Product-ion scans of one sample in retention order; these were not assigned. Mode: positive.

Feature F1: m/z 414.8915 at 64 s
strong (>30%): 110.071
medium (5-30%): 70.065 111.074 129.101 155.093 183.149 227.102 231.125 235.118 245.112 266.125 330.193
weak (<5%): 83.061 86.096 93.044 138.065 143.118 211.144 217.107 302.199 323.145 348.206

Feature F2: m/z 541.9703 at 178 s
strong (>30%): 279.090 301.070
medium (5-30%): 110.070 116.069 156.007 204.042 231.122 245.111 263.137 264.140 280.093 297.058 302.068 305.134 519.313
weak (<5%): 120.079 132.106 186.033 197.125 281.083 459.278 521.167

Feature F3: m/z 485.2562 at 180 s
strong (>30%): 132.100 197.127 243.133
medium (5-30%): 84.043 86.095 129.100 133.103 136.073 148.062 193.094 198.131 217.134 243.095 244.133 341.180

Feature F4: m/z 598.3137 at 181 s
strong (>30%): 183.147 230.111 256.126 341.215
medium (5-30%): 70.065 184.150 213.085 231.113 240.168 342.217 369.209 598.313
weak (<5%): 133.059 155.080 159.074 211.142 238.117 257.129 370.214 438.267 440.247 466.263

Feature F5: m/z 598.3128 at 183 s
strong (>30%): 183.147 230.111 256.126 341.215
medium (5-30%): 70.065 213.084 231.114 240.168 342.217 369.208 598.311
weak (<5%): 133.059 155.080 159.075 184.150 211.141 228.132 238.115 257.129 370.212 440.246 466.259

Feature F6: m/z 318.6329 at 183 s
strong (>30%): 206.098 233.110 239.111 252.115 274.127
medium (5-30%): 149.066 168.076 189.079 204.101 219.101 220.104 224.104 238.113 240.065 242.121 261.119

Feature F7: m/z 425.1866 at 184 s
strong (>30%): 264.120 341.146 389.166
medium (5-30%): 116.069 120.079 132.079 144.079 162.090 198.089 202.084 228.099 242.100 246.109 247.115 263.136 265.123 342.149 390.169 407.176
weak (<5%): 114.054 171.078 282.129

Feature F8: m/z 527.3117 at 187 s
strong (>30%): 169.131 183.146 197.126 200.100 201.085 211.142 218.110 339.200 428.248 527.311
medium (5-30%): 70.065 86.095 101.069 184.150 228.168 242.146 310.207 331.191 340.200 411.216 429.249 438.264

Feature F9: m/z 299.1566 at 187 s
strong (>30%): 120.079
medium (5-30%): 84.043 103.052 112.084 121.082 157.107 185.102 228.098 287.148
weak (<5%): 70.064 91.053 98.057 115.083 138.066 140.080 166.085 167.092 174.130 240.142 245.127 268.139 276.131

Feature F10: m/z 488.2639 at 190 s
strong (>30%): 86.095 132.099 183.109 197.125 199.068 200.136 211.105 216.094 226.078 228.131 243.130 244.089 357.171
medium (5-30%): 102.053 129.100 141.100 185.053 244.133 312.152 340.145 341.131 375.179

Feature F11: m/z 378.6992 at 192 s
strong (>30%): 110.069 129.100 166.058 263.134
medium (5-30%): 70.065 84.080 120.079 176.115 178.131 184.105 209.088 223.151 224.171 226.114 234.120 235.115 244.125 251.146 252.163 264.138 339.196 364.169

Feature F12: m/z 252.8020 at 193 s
strong (>30%): 110.069 120.078 129.100
medium (5-30%): 70.064 83.059 84.079 86.095 93.044 103.052 111.073 121.082 139.084 166.059 167.079 176.115 184.105 209.088 223.152 224.172 235.116
weak (<5%): 156.074 226.115

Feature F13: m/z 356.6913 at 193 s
strong (>30%): 136.073 150.088 180.099 239.146 258.130
medium (5-30%): 70.064 86.095 112.085 137.076 143.055 154.086 185.100 198.110 216.118 240.148 273.136 275.144 282.141 314.670 315.172 321.151 338.177

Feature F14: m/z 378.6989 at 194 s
strong (>30%): 84.079 110.069 129.100 166.058 263.134
medium (5-30%): 70.064 88.038 120.078 139.084 176.115 178.130 184.105 209.088 223.151 224.171 226.114 233.136 234.119 235.115 251.145 264.137 364.168

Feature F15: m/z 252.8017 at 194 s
strong (>30%): 103.052 110.069 120.079 129.100
medium (5-30%): 70.064 84.079 86.095 93.043 121.081 139.084 176.115 178.129 184.104 209.089 223.151 224.173
weak (<5%): 83.060 88.037 111.070 166.055 234.118 235.114

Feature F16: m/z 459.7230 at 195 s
strong (>30%): 110.069 263.134
medium (5-30%): 70.064 129.099 136.072 157.095 166.054 189.082 217.079 251.144 264.137 322.134 334.131 352.145 356.150 382.179 400.190 411.203 411.704 417.702 418.203 453.202

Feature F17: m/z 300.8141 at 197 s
strong (>30%): 110.069 120.078 132.077 159.088 211.115
medium (5-30%): 70.064 86.094 103.052 114.051 116.068 130.062 142.062 144.077 160.090 162.100 166.055 170.056 207.119 217.103 228.140 235.114 286.160

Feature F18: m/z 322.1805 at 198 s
strong (>30%): 110.069 120.078 207.120 235.115
medium (5-30%): 70.064 83.059 103.051 162.098 166.059 166.083 175.113 217.104 322.183
weak (<5%): 86.095 111.072 112.083 136.076 149.062 191.125 235.081 263.112 305.156

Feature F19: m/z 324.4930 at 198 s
strong (>30%): 110.069 120.078 207.119 235.113
medium (5-30%): 70.065 103.051 111.071 138.062 162.099 166.059 166.081 217.104 236.114
weak (<5%): 83.059 86.097 93.043 121.081 189.106 208.122 223.149 231.120 251.147

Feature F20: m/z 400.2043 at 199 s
strong (>30%): 110.069 120.078 207.118 211.113 228.142 235.114 286.159 365.198
medium (5-30%): 70.063 86.094 111.073 136.072 162.097 166.058 166.083 169.100 208.121 217.102 300.156 326.168 337.202 348.172

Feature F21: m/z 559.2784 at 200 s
strong (>30%): 86.094 104.051 183.146 185.160 200.099 201.083 211.139 218.109 229.095 242.145 339.195 342.176 347.179 428.242 470.232 559.278
medium (5-30%): 101.069 213.156 226.149 324.166 343.180 411.215

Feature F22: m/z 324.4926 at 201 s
strong (>30%): 110.068 120.078 207.120 235.114
medium (5-30%): 70.063 86.094 93.044 116.069 121.081 129.098 162.098 166.058 166.086 217.105 231.117
weak (<5%): 103.049 111.072 183.144 221.120 223.148 236.119 251.148

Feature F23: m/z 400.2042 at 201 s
strong (>30%): 110.069 120.079 166.083 207.119 211.114 228.140 235.113 286.157 365.197
medium (5-30%): 70.063 86.095 111.070 166.054 169.098 208.121 217.102 253.117 300.157 337.201 348.166 354.160 366.202

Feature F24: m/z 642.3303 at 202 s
strong (>30%): 183.145 200.098 201.082 211.139 218.108 339.194 428.240
medium (5-30%): 70.064 101.069 184.147 187.103 215.098 219.112 228.165 242.143 312.148 313.152 331.191 340.197 411.213 425.230 429.243

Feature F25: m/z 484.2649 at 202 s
strong (>30%): 183.145 256.123 341.211
medium (5-30%): 70.064 116.067 127.084 155.076 159.073 184.148 211.137 228.131 238.112 240.166 257.124 342.215 369.206
weak (<5%): 86.096 110.068 212.145 229.142 268.163 326.202

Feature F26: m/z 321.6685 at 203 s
strong (>30%): 110.068 142.083 183.145 187.103
medium (5-30%): 70.065 72.079 84.043 86.091 90.054 115.082 120.078 127.083 152.071 155.080 169.094 184.150 188.106 200.097 201.083 207.120 215.097 235.112

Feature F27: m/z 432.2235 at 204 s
strong (>30%): 70.064 136.072 157.094 189.083 217.075 269.117 356.147 373.173 382.691 383.193
medium (5-30%): 72.079 112.083 115.084 167.078 185.087 251.107 275.143 295.156 296.117 314.128 374.174 391.187

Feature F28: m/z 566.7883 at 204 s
strong (>30%): 279.126
medium (5-30%): 86.095 119.078 129.098 195.074 216.094 226.149 230.108 280.128 287.127 484.274 512.271 513.270
weak (<5%): 70.065 202.114 327.188 400.208 415.219 441.229 485.275 494.262 495.242

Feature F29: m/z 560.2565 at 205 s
strong (>30%): 169.093 245.107
medium (5-30%): 120.077 141.098 217.128 246.110 316.157 392.171 560.256
weak (<5%): 70.064 121.081 142.101 148.056 170.096 218.131 227.097 247.110 298.147 317.160 393.174 413.207 489.221

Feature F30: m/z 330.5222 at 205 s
strong (>30%): 84.078 129.098 136.072
medium (5-30%): 70.064 72.079 84.043 86.094 115.083 132.098 138.124 181.092 181.129 183.146 197.123 198.119 254.144 257.191 274.148 278.106 286.159 302.142 303.184

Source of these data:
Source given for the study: food metagenome
Instrument: maXis
Extract: ethanol
Material: food and beverage
Method: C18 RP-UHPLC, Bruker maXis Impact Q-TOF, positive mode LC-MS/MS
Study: Global Foodomics dataset 3500
